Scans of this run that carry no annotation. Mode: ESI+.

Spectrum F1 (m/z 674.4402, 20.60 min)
strong (>30%): 674.4400
medium (5-30%): 392.1846 418.2006 265.9626 376.2522
weak (<5%): 156.0325 226.9522

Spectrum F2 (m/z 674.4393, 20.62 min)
strong (>30%): 674.4401
medium (5-30%): 392.1845 418.2002 376.2523
weak (<5%): 265.9626 226.9513

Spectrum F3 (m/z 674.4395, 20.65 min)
strong (>30%): 674.4387
medium (5-30%): 392.1834 418.1994
weak (<5%): 376.2532 265.9622 393.1880

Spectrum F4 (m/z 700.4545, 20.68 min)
strong (>30%): 700.4545
medium (5-30%): 418.1994 226.9516
weak (<5%): 90.9763

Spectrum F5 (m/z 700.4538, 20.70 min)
strong (>30%): 700.4540
medium (5-30%): 418.1994 419.2029 226.9523

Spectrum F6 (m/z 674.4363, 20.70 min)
strong (>30%): 674.4391
medium (5-30%): 392.1842 418.1997
weak (<5%): 414.2285 671.9366 424.2506

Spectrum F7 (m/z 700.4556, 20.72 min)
strong (>30%): 700.4556
medium (5-30%): 418.1995 226.9516 419.2029
weak (<5%): 90.9770

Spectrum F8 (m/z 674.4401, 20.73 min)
strong (>30%): 674.4395
medium (5-30%): 392.1841 418.1991
weak (<5%): 414.2285 424.2500

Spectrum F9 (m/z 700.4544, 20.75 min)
strong (>30%): 700.4548
medium (5-30%): 418.2006 226.9514
weak (<5%): 419.2015 90.9761

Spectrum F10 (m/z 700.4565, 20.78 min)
strong (>30%): 700.4545
medium (5-30%): 418.2001 226.9513 419.2027
weak (<5%): 90.9769

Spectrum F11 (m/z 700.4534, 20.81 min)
strong (>30%): 700.4541
medium (5-30%): 418.1996 226.9520 419.2032
weak (<5%): 90.9767

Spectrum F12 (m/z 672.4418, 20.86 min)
strong (>30%): 672.4418
weak (<5%): 392.1857 418.1983 670.4228 670.9240

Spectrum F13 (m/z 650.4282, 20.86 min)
strong (>30%): 650.4280
weak (<5%): 648.4192 648.9135 388.2122 647.9062 370.2011 416.2437

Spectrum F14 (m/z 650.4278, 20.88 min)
strong (>30%): 650.4280
weak (<5%): 648.4205 414.2296 388.2127 416.2470 615.3889 648.9175 178.0152 647.9088

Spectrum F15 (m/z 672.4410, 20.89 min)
strong (>30%): 672.4414
weak (<5%): 670.4227 637.4036 392.1823 418.2008

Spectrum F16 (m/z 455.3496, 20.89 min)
strong (>30%): 455.3491
medium (5-30%): 413.2643
weak (<5%): 301.1411

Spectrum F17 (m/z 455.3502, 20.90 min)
strong (>30%): 455.3498
weak (<5%): 413.2656

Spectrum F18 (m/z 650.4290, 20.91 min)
strong (>30%): 650.4281
weak (<5%): 648.4210 414.2260 178.0139 615.8896 615.3929 388.2130

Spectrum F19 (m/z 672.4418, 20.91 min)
strong (>30%): 672.4405
weak (<5%): 392.1840 670.4248

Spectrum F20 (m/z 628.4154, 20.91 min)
strong (>30%): 628.4150
medium (5-30%): 156.0324
weak (<5%): 138.0218 348.2199 366.2304 392.2471 593.3760

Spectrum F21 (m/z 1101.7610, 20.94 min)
strong (>30%): 1101.7612
medium (5-30%): 943.6288
weak (<5%): 418.1998 1099.7440 1001.6709

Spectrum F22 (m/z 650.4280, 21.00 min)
strong (>30%): 650.4277
medium (5-30%): 615.4223
weak (<5%): 648.4103 309.2796 616.4236 648.9073

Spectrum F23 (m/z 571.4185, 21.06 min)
strong (>30%): 571.4172
weak (<5%): 569.3979

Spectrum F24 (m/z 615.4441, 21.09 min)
strong (>30%): 615.4433
weak (<5%): 613.4254

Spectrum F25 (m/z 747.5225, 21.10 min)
strong (>30%): 747.5222
weak (<5%): 745.5052 716.4670

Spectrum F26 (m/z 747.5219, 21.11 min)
strong (>30%): 747.5228

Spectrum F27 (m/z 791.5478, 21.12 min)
strong (>30%): 791.5479
weak (<5%): 789.5315 226.9525

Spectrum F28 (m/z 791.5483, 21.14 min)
strong (>30%): 791.5482
weak (<5%): 507.2776 789.5323

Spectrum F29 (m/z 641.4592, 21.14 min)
strong (>30%): 641.4592
weak (<5%): 639.4062 639.9050 564.8538

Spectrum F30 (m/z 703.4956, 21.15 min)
strong (>30%): 703.4967
medium (5-30%): 701.4601 226.9517
weak (<5%): 90.9769 418.1998 362.9263 419.2028

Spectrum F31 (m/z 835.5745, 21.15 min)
strong (>30%): 835.5747
medium (5-30%): 700.4552
weak (<5%): 701.4603 226.9516 833.5576 90.9770 362.9265 418.1990 551.3052 430.9143

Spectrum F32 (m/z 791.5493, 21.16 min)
strong (>30%): 791.5488
weak (<5%): 507.2768 789.5267

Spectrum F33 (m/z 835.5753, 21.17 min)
strong (>30%): 835.5759
weak (<5%): 700.4553 226.9520 701.4585 551.3033 833.5581 90.9768 418.2003 362.9258 430.9149

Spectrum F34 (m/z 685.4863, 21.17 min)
strong (>30%): 685.4859
weak (<5%): 621.3931 621.8932 683.4318 608.8798 683.9293

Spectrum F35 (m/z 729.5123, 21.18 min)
strong (>30%): 729.5129
weak (<5%): 694.4493 226.9509 665.4177

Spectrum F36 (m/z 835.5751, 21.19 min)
strong (>30%): 835.5756
weak (<5%): 700.4554 551.3035 226.9521 701.4609 90.9764 833.5543

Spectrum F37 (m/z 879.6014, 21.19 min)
strong (>30%): 879.6010
weak (<5%): 877.5821 595.3291 226.9505 90.9769 596.3348

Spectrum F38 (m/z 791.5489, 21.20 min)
strong (>30%): 791.5493
weak (<5%): 789.5133 507.2766 226.9518

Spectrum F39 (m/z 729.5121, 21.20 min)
strong (>30%): 729.5123
weak (<5%): 729.9698

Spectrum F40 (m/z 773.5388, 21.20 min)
strong (>30%): 773.5376
weak (<5%): 226.9520 90.9770 362.9272

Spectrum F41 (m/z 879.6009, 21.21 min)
strong (>30%): 879.6006
weak (<5%): 595.3296 877.5818

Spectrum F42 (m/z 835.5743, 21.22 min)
strong (>30%): 835.5742
weak (<5%): 700.4545 833.5389 226.9520 701.4578 90.9766 551.3041 362.9270 418.1990 430.9171

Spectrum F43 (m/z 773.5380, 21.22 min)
strong (>30%): 773.5375
weak (<5%): 226.9514 90.9766 362.9273

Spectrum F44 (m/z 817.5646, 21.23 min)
strong (>30%): 817.5641
weak (<5%): 226.9510

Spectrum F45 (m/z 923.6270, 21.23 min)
strong (>30%): 923.6273
weak (<5%): 639.3566 921.6115

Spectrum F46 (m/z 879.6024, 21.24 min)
strong (>30%): 879.6002
weak (<5%): 877.5684 595.3296 226.9520

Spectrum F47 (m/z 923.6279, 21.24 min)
strong (>30%): 923.6266
weak (<5%): 639.3558 921.6127 640.3574

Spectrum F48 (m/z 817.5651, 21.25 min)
strong (>30%): 817.5641
weak (<5%): 507.2778 226.9519

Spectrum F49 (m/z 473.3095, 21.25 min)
strong (>30%): 473.3080
weak (<5%): 200.9527

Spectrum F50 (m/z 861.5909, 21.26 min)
strong (>30%): 861.5903
weak (<5%): 226.9508 551.3018

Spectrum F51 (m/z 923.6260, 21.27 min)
strong (>30%): 923.6269
weak (<5%): 921.6014 639.3546 226.9506 640.3586

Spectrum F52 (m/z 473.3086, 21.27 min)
strong (>30%): 473.3080
weak (<5%): 311.2956

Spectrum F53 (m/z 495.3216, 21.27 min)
strong (>30%): 495.3209
weak (<5%): 226.9512 311.2936 90.9764

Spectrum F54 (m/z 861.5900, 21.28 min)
strong (>30%): 861.5890
weak (<5%): 551.3022 226.9505 623.3234

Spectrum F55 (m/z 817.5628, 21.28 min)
strong (>30%): 817.5618
weak (<5%): 226.9512

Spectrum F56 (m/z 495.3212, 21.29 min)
strong (>30%): 495.3213
weak (<5%): 226.9517 311.2958

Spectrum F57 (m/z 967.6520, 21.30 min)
strong (>30%): 967.6523
weak (<5%): 965.6347 683.3820 226.9508 90.9765 700.4534

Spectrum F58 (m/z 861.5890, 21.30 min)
strong (>30%): 861.5896
weak (<5%): 551.3035

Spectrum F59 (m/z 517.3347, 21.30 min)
strong (>30%): 517.3336
weak (<5%): 311.2938

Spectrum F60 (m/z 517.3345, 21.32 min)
strong (>30%): 517.3341
weak (<5%): 311.2946 226.9517

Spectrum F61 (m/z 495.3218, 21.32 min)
strong (>30%): 495.3216
weak (<5%): 226.9519 311.2941 90.9764 493.3506

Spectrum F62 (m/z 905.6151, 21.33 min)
strong (>30%): 905.6149
weak (<5%): 90.9764 226.9516 700.4546 430.9152 362.9255 701.4581 158.9635 418.1999 595.3306

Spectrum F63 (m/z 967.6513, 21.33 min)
strong (>30%): 967.6522
medium (5-30%): 965.6193
weak (<5%): 226.9515 90.9762

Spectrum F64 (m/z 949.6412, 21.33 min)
strong (>30%): 949.6415
weak (<5%): 226.9515

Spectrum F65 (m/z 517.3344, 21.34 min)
strong (>30%): 517.3343
weak (<5%): 311.2951 312.2972

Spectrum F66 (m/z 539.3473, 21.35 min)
strong (>30%): 539.3474
weak (<5%): 265.9627 311.2946 129.9879 537.3749 200.9518 226.9515 508.3275

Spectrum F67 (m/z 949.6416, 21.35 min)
strong (>30%): 949.6418
weak (<5%): 639.3561 226.9505 947.6243

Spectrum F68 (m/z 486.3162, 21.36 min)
strong (>30%): 486.3159

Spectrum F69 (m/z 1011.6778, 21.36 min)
strong (>30%): 1011.6779
medium (5-30%): 1009.6419
weak (<5%): 226.9510 90.9765

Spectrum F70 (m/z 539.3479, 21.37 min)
strong (>30%): 539.3471
weak (<5%): 311.2942 265.9624 508.3279 226.9513 129.9879 200.9529 312.2982 90.9768 197.9749

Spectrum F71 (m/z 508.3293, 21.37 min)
strong (>30%): 508.3290
weak (<5%): 311.2924

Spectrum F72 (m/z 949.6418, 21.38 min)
strong (>30%): 949.6420
weak (<5%): 639.3550 947.6249

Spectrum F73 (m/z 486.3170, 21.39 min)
strong (>30%): 486.3163

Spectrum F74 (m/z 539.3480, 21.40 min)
strong (>30%): 539.3467
weak (<5%): 311.2949 265.9635 129.9873 508.3292 90.9765 226.9507 200.9530

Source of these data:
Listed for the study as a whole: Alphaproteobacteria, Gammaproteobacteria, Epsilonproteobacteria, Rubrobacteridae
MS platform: maXis
Method: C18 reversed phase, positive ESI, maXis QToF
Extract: acetone extract of biomass
Material: bacterial cells
Study: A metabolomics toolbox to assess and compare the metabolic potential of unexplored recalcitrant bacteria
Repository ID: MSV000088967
